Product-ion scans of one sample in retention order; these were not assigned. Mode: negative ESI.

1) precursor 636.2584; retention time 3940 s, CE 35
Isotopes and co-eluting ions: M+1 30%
   Ion m/z  rel. int.
   618.285         14
   604.295         39
   592.287         10
   586.382          5
   560.317         11
   526.437          3
   315.201        100
   306.174         13

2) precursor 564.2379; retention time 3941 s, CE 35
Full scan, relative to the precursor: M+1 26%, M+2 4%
   Ion m/z  rel. int.
   547.362         40
   546.200         18
   521.134          9
   519.152          5
   469.329         10
   436.249         13
   435.105          7
   433.286          3
   421.371          7
   420.158          4
   307.064          3
   306.073          5
   292.132         10
   291.199          6
   273.092         31
   272.093        100
   271.070          9
   270.253          4
   255.184         28
   254.178         70
   210.076          9
   179.068         11

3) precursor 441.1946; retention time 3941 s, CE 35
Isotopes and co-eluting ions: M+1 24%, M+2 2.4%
   Ion m/z  rel. int.
   406.319         14
   400.324         58
   399.170         52
   382.257         44
   381.126         46
   312.148         59
   311.212        100
   294.242         52
   293.173         68
   279.176          9
   277.307         14
   260.327         16
   259.219         16
   254.238         46
   253.106         70
   250.277         10
   249.223          9
   220.187         17
   219.178         24
   195.197         16
   194.137         11
   193.125         17

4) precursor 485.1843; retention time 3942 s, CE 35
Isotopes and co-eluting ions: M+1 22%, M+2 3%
   Ion m/z  rel. int.
   469.386         18
   468.014         61
   455.367         21
   450.389        100
   449.099         18
   448.224         45
   443.211         23
   442.178         26
   441.184         14
   426.365         19
   410.081         21
   406.344         21
   400.929         23
   398.246         18
   365.072         14
   343.331         18
   334.212         51
   301.952         22
   276.141         34
   261.196         21
   258.106         21
   180.154         40

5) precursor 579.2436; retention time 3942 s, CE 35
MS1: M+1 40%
   Ion m/z  rel. int.
   573.076          4
   561.360         15
   560.341         12
   557.436          8
   543.411          7
   535.449        100
   534.127          7
   533.196          5
   519.352          3
   517.990          7
   516.461          4
   501.234         14
   493.491          6
   490.402          4
   482.935          4
   478.444          6
   452.534          7
   428.884          5
   415.490          3
   383.195          4
   253.118          7
   247.163          5

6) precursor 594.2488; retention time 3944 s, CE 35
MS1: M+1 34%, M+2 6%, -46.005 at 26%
   Ion m/z  rel. int.
   585.138         15
   580.024          6
   576.264         43
   575.509         12
   565.764          4
   550.398         10
   548.207          4
   547.439          4
   506.538          5
   478.153          4
   465.275         20
   450.270          4
   431.281          5
   414.387          3
   321.304         48
   318.160         10
   279.135          3
   272.164        100
   254.157         78
   210.111         11
   179.115          5

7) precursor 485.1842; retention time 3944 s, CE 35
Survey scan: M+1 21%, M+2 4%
   Ion m/z  rel. int.
   471.457         20
   470.557         22
   468.209         23
   464.559         22
   450.293         47
   448.148         53
   442.278         59
   441.275         51
   439.405         23
   413.338         34
   400.275         28
   398.161         36
   374.340         25
   334.239         97
   324.718         18
   305.309         19
   302.286         39
   296.060         37
   258.158        100
   252.026         18
   180.063         29
   175.962         16

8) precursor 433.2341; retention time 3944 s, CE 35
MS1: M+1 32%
   Ion m/z  rel. int.
   415.098         19
   389.205         47
   388.366         23
   387.220         35
   374.339          9
   371.360         49
   370.382         21
   369.751         12
   357.304         47
   356.322         12
   328.366         15
   306.136         11
   305.197          9
   285.292         13
   277.015         13
   261.219        100
   247.076          9
   243.198          9
   233.240         27
   218.166         28
   178.089         11
   149.096         14

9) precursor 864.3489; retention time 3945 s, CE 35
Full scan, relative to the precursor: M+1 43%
   Ion m/z  rel. int.
   854.759          4
   845.513          4
   834.829          6
   830.259         11
   818.197          4
   813.447          5
   812.383         25
   735.465         11
   541.987         17
   538.201          9
   524.076          6
   504.261        100
   486.241         45
   470.225          7
   452.167          8
   442.385         11
   408.437          4
   382.965          4
   375.244         31
   341.170          4
   323.150          9
   288.101          6

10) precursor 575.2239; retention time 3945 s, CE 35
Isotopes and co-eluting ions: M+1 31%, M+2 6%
   Ion m/z  rel. int.
   558.164        100
   548.169         17
   544.386         40
   540.264         42
   532.172         70
   530.165          7
   516.171          8
   507.970          7
   490.374         10
   470.526          6
   458.309         12
   457.283          8
   444.348         12
   427.883          7
   426.183          9
   414.423          6
   402.201         59
   401.220          7
   391.265          8
   298.961         14
   295.257         12
   254.190         11

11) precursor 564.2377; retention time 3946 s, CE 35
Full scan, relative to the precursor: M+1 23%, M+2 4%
   Ion m/z  rel. int.
   546.418         39
   545.665          5
   435.224         15
   420.196          8
   306.199         18
   291.208          8
   272.179        100
   270.050         14
   269.153         12
   254.138         61
   210.016          9
   179.072         11

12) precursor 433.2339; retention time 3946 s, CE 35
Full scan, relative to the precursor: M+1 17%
   Ion m/z  rel. int.
   415.326         20
   389.303         12
   388.293         26
   387.293         13
   371.306         36
   357.437         19
   356.831          9
   339.319         10
   328.341         24
   306.257         11
   305.234          9
   287.091          9
   277.105         10
   272.101          8
   271.100          6
   262.987          6
   261.183        100
   243.228          9
   235.134          7
   233.236         26
   218.232         19
   149.093         11

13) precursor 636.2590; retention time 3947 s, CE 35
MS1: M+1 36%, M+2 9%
   Ion m/z  rel. int.
   619.371         42
   618.633          5
   605.357         20
   604.496          6
   593.278         37
   592.270          4
   591.079          3
   576.957          9
   575.590          8
   561.417          5
   551.383          9
   535.912          4
   465.291          3
   348.892          5
   316.303        100
   315.279         69
   307.225         14
   306.070         14
   288.190          3

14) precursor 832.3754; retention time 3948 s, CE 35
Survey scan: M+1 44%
   Ion m/z  rel. int.
   814.386         16
   703.337          5
   506.271         11
   472.258        100
   454.227         31
   410.399          3
   359.289          6
   343.264         21
   325.135          5
   256.204         13

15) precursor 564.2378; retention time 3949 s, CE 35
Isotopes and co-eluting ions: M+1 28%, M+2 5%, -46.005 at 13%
   Ion m/z  rel. int.
   546.176         41
   435.277         16
   432.168          8
   431.276          3
   420.333          5
   306.125         22
   291.274         13
   287.969          3
   272.173        100
   270.165         30
   269.070         21
   254.195         70
   236.088          3
   210.207         11
   179.078         13

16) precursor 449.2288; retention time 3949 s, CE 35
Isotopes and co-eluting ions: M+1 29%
   Ion m/z  rel. int.
   432.203         14
   431.395         19
   414.315         15
   388.379         19
   387.412         19
   374.324         11
   373.312         32
   356.271         26
   322.281         48
   321.114         41
   304.282         11
   291.239         15
   277.263         10
   271.260         17
   270.084         11
   246.070         89
   245.068        100
   228.053         10
   202.188         10
   161.006         20
   160.037         49
   133.959         22

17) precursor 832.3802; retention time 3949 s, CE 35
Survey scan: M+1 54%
   Ion m/z  rel. int.
   814.279         22
   786.075          4
   703.246         10
   506.318         19
   472.242        100
   454.323         32
   436.145          3
   359.226          8
   343.154         15
   325.216          7
   256.130         12

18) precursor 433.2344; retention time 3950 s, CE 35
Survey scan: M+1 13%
   Ion m/z  rel. int.
   415.314         15
   390.436          8
   389.394         33
   388.383         16
   387.409         26
   374.381         16
   370.701         15
   369.325         11
   357.210         41
   328.359         14
   314.351          9
   306.240         14
   305.255         15
   289.297          8
   288.314          8
   277.263         13
   261.235        100
   246.260         10
   233.152         16
   218.143         44
   153.094          9
   149.029         17

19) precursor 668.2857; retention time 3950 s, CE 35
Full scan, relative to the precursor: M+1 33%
   Ion m/z  rel. int.
   650.331          7
   636.292         52
   624.399          4
   315.225         15
   306.121        100
   287.974          7
   272.213          4
   210.007          5

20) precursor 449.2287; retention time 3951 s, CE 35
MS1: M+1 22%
   Ion m/z  rel. int.
   431.065          9
   417.297          9
   405.398          7
   387.264         21
   373.359         10
   372.344         13
   355.220         13
   321.180         38
   303.161          4
   290.273          6
   288.181          5
   277.199          5
   272.225          4
   271.171          6
   270.189         16
   245.208        100
   228.076          5
   202.137          8
   201.164          8
   162.063          8
   159.966         41
   133.958         17

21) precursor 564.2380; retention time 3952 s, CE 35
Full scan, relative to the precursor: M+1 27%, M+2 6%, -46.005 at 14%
   Ion m/z  rel. int.
   546.303         43
   528.291          4
   520.224          8
   518.247          5
   504.906          4
   501.768          4
   486.539          5
   444.210          4
   435.280         11
   432.296         20
   431.271          6
   306.141         51
   291.179         16
   272.165        100
   270.214         37
   269.171         43
   254.108         81
   236.129          6
   210.182         18
   179.061         16
   171.010          4

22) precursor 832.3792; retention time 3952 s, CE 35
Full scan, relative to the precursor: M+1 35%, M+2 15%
   Ion m/z  rel. int.
   814.398         16
   703.479          4
   506.317         15
   488.331          4
   472.230        100
   454.358         28
   359.323          9
   343.244         19
   325.308          4
   256.150         10

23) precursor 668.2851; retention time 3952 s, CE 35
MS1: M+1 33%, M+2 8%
   Ion m/z  rel. int.
   650.592          4
   636.350         41
   539.032          3
   315.212         15
   306.098        100
   288.143          7
   272.146          5
   254.106          5

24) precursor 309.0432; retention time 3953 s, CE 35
   Ion m/z  rel. int.
   229.136        100

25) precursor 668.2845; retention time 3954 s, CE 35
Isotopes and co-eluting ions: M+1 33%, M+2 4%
   Ion m/z  rel. int.
   636.349         45
   315.352         19
   306.124        100
   288.237          8
   272.067         10
   254.155          7

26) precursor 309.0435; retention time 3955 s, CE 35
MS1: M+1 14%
   Ion m/z  rel. int.
   229.090        100

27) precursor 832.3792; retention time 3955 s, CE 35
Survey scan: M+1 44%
   Ion m/z  rel. int.
   815.515          7
   814.400         22
   703.493          4
   506.255         26
   473.366         18
   472.261        100
   455.094         12
   454.205         32
   436.343          7
   359.379          7
   343.181         25
   325.119          8
   256.167         15
   238.063          4

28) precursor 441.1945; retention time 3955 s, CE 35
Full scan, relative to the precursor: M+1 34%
   Ion m/z  rel. int.
   423.255         40
   399.337         85
   397.356         21
   395.365         11
   381.218         32
   379.120         12
   337.194          6
   311.200         71
   293.255        100
   281.015          6
   277.227         22
   275.342         10
   261.141         15
   259.166         24
   253.131         90
   249.098         24
   245.076         13
   219.002         10
   195.205         38
   193.128         20
   156.972          6
   151.157          8

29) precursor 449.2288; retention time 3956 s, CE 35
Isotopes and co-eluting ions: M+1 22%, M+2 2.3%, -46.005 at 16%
   Ion m/z  rel. int.
   431.280          7
   417.348         13
   405.214          5
   387.385         12
   373.293          9
   372.107          6
   355.277         10
   321.263         42
   303.217          4
   290.257          6
   288.211          4
   280.353          4
   277.268          7
   270.209          8
   245.109        100
   228.019          4
   210.964          4
   202.126          9
   201.165          6
   162.090          6
   159.977         43
   134.059         20

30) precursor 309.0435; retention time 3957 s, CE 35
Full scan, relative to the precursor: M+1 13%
   Ion m/z  rel. int.
   229.111        100

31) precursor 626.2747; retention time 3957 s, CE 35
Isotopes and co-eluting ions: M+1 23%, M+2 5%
   Ion m/z  rel. int.
   608.282         13
   563.354          8
   353.317        100
   272.177         23
   254.085          5

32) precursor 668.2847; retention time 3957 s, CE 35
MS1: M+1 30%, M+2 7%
   Ion m/z  rel. int.
   651.325          8
   637.375         72
   636.603         11
   623.103          4
   316.281         15
   315.138         10
   307.171         55
   306.101        100
   288.104         10
   273.038          7
   272.272         11
   254.046          6

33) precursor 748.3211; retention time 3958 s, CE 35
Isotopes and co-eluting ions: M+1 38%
   Ion m/z  rel. int.
   730.419          9
   704.516         28
   670.321          5
   652.512          3
   506.295        100
   488.255         66
   472.242          4
   470.241         14
   454.193         26
   436.151          7
   359.107          4
   325.156          4
   256.245          9
   238.178          8

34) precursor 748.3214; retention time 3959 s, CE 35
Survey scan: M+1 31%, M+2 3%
   Ion m/z  rel. int.
   730.375         10
   704.448         26
   670.479          3
   506.273        100
   488.272         74
   472.214          6
   470.244         17
   454.284         24
   436.268         10
   325.127          5
   256.244         16
   238.166          7

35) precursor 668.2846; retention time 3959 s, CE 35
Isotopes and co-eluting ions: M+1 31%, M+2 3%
   Ion m/z  rel. int.
   651.560          5
   637.217         68
   636.163          9
   320.233          3
   316.375          5
   315.340         21
   307.183         61
   306.071        100
   288.094         12
   272.169         10
   254.100          9

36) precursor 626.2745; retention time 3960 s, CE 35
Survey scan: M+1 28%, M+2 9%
   Ion m/z  rel. int.
   608.206         15
   563.258         10
   353.336        100
   272.224         30
   254.120          7
   210.088          4

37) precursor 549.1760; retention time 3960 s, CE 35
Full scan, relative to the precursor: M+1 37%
   Ion m/z  rel. int.
   531.363         26
   530.234          7
   505.925          4
   505.135         12
   503.213         11
   486.234          4
   469.728          3
   467.201          8
   431.329         37
   401.450          4
   379.395          4
   371.195         13
   367.116          4
   345.282          6
   325.239          8
   274.871          3
   272.126          8
   192.983        100
   178.089          4
   176.995         31
   167.108          3
   162.076          9

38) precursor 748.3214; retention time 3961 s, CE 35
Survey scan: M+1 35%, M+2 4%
   Ion m/z  rel. int.
   730.426         15
   704.425         24
   506.256        100
   488.245         71
   472.323          4
   470.228         12
   454.274         19
   436.309          5
   359.291          3
   325.231          5
   256.194         16
   238.206          5

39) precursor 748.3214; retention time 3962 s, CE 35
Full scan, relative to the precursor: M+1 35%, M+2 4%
   Ion m/z  rel. int.
   731.304         27
   705.526         40
   704.830          8
   697.306          4
   653.471          6
   507.316        100
   506.273         82
   489.210         76
   488.232         69
   472.389          4
   471.286         12
   470.206         12
   455.329         18
   454.214         20
   437.203          7
   436.173          8
   392.230          3
   343.160          4
   325.135          6
   257.196          7
   256.149         17
   238.189          7

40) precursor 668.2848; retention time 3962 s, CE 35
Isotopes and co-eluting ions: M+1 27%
   Ion m/z  rel. int.
   651.244          6
   637.390         38
   636.438         17
   605.252          3
   561.084          4
   316.267         11
   315.145         13
   307.064         40
   306.084        100
   289.132          4
   272.277         10
   254.135          7

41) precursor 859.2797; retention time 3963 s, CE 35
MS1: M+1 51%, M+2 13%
   Ion m/z  rel. int.
   727.280        100

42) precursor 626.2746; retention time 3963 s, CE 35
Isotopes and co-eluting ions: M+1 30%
   Ion m/z  rel. int.
   608.089          9
   563.111         10
   353.342        100
   272.185         21
   254.161          5

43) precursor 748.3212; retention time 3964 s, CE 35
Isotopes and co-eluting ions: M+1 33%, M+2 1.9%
   Ion m/z  rel. int.
   731.323         21
   730.380          8
   705.455         30
   704.607         12
   671.433          5
   653.320          6
   507.252         71
   506.231        100
   489.340         64
   488.230         85
   472.230          4
   471.316         15
   470.201         19
   455.356         18
   454.215         30
   437.316          5
   436.211         13
   359.288          4
   325.265          7
   257.189          7
   256.177         19
   238.197          6

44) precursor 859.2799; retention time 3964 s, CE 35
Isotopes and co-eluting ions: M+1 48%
   Ion m/z  rel. int.
   727.296        100

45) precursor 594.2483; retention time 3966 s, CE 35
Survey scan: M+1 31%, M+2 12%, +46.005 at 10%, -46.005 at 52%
   Ion m/z  rel. int.
   576.386         30
   575.740         10
   562.123         23
   559.152          6
   558.270          4
   553.592          5
   550.260         60
   548.427          9
   544.378         14
   518.284        100
   484.361          7
   448.523          5
   442.419          5
   430.930          5
   416.403         12
   338.271          5
   321.267         38
   306.161          6
   272.189         61
   254.044         11
   210.081          9
   179.091         10

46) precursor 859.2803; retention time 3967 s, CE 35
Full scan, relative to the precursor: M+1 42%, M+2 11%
   Ion m/z  rel. int.
   727.258        100

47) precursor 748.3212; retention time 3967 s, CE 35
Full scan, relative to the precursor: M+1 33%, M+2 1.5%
   Ion m/z  rel. int.
   732.424         22
   731.686          9
   706.474         46
   654.370          5
   508.254        100
   507.269         56
   506.201         34
   490.222         85
   489.160         50
   488.336         35
   472.272         16
   471.302          8
   456.331         13
   455.204         12
   454.313         23
   438.282          6
   436.393         10
   361.375          5
   258.089          6
   257.048          9
   256.153         17
   238.034          7

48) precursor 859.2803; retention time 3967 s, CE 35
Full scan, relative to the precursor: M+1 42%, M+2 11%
   Ion m/z  rel. int.
   728.272         46
   727.281        100

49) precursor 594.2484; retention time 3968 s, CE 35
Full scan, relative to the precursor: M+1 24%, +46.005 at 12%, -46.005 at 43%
   Ion m/z  rel. int.
   576.778          8
   576.109         67
   562.144         42
   550.306         57
   544.329         29
   518.298        100
   500.168         10
   498.300          4
   484.399          7
   465.169          9
   456.437          4
   448.315          5
   443.166          6
   429.282          4
   416.259         26
   398.791          3
   372.087          3
   321.274         56
   306.164          6
   272.088         35
   254.186         22
   210.154          4

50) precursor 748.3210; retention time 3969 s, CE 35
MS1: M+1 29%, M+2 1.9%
   Ion m/z  rel. int.
   732.510         26
   731.644          7
   706.513         47
   705.395         23
   508.300        100
   507.263         87
   506.290         48
   490.227         70
   489.234         58
   488.197         48
   473.548          7
   472.314         23
   471.147          7
   470.344          6
   456.389         14
   455.329         19
   454.305         22
   445.321          6
   325.087          8
   257.217         10
   256.156         25
   238.132          9

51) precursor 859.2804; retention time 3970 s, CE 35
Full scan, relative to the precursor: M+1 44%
   Ion m/z  rel. int.
   728.356         25
   727.276        100

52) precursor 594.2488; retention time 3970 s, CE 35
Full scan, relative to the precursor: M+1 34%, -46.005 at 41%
   Ion m/z  rel. int.
   576.218         62
   564.026          3
   562.260         38
   555.834          4
   550.230         61
   548.371          7
   544.212         25
   518.331        100
   510.540          4
   465.076          7
   448.429          4
   428.120          6
   416.332         18
   374.119          4
   354.107          4
   321.299         54
   306.283          4
   283.711          4
   272.220         79
   254.091         29
   210.173         14
   179.050         16

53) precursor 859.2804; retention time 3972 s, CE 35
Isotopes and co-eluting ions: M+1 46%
   Ion m/z  rel. int.
   728.361         27
   727.299        100

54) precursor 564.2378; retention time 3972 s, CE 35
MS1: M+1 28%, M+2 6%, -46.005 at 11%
   Ion m/z  rel. int.
   546.248         17
   528.028         10
   520.292         68
   518.195          6
   512.447          6
   502.003         10
   486.290         95
   474.307          6
   468.254         26
   442.403         16
   432.206         34
   410.815          5
   399.326          6
   306.163        100
   304.060          8
   294.166          9
   279.991          5
   272.287         10
   270.110         85
   269.066         88
   210.247          8
   179.100          9

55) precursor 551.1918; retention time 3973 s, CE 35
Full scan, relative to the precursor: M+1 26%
   Ion m/z  rel. int.
   533.210         33
   503.244        100
   471.260          4
   459.331         10
   455.350          6
   419.214          7
   409.304         14
   365.265          4
   355.168          7
   323.131          4
   193.071         35
   178.894          3
   165.079          3

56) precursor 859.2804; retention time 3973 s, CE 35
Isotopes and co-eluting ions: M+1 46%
   Ion m/z  rel. int.
   729.322         28
   728.303        100
   727.494         18

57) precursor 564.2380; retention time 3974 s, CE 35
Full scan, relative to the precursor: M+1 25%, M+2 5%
   Ion m/z  rel. int.
   546.282         28
   520.366         75
   518.049         11
   502.344         17
   486.369        100
   468.188         37
   444.227          9
   442.414         26
   432.339         10
   431.390          9
   424.280          7
   411.323         10
   367.382         13
   306.211         45
   304.101         12
   272.143         14
   270.192         71
   269.072         30
   260.291          6
   254.175          6
   228.023          7
   179.182         10

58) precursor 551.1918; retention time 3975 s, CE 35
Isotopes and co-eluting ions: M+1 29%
   Ion m/z  rel. int.
   533.210         31
   529.713          4
   515.369          3
   507.279          6
   503.276        100
   460.235          3
   459.457         12
   409.150         12
   355.192          3
   195.043          7
   193.040         41

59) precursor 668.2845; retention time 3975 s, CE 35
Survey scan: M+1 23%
   Ion m/z  rel. int.
   650.467          3
   636.274         60
   605.187          3
   596.715          3
   522.085          5
   315.279         19
   306.155        100
   272.184          4
   254.069          5

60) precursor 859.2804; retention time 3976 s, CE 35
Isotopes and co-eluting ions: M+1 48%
   Ion m/z  rel. int.
   729.367         47
   728.337        100
   727.450         23

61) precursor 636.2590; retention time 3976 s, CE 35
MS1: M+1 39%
   Ion m/z  rel. int.
   618.364          7
   604.249        100
   592.326          6
   586.443          8
   560.399         33
   526.325          7

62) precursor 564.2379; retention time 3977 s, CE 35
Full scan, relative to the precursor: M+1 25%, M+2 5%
   Ion m/z  rel. int.
   546.246         14
   520.353         46
   502.398          7
   486.370        100
   468.254         14
   450.261          4
   444.185          4
   442.374         22
   432.223          7
   431.250          4
   424.510          4
   411.337          9
   367.367          5
   332.221          5
   306.116         25
   304.174          5
   288.183          6
   272.053          5
   270.051         31
   269.066         28
   254.136          6
   239.294          6

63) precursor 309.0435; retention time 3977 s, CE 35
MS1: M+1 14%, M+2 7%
   Ion m/z  rel. int.
   229.097        100

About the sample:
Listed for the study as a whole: Petroselinum crispum, blank sample
Mass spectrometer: LTQ-FT (Thermo Fisher Scientific)
Run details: organism: Petroselinum crispum; treatment: cultivation shelf grown; cultivar: Paramount; tissue: root
Title: LC-MS analysis of parsley
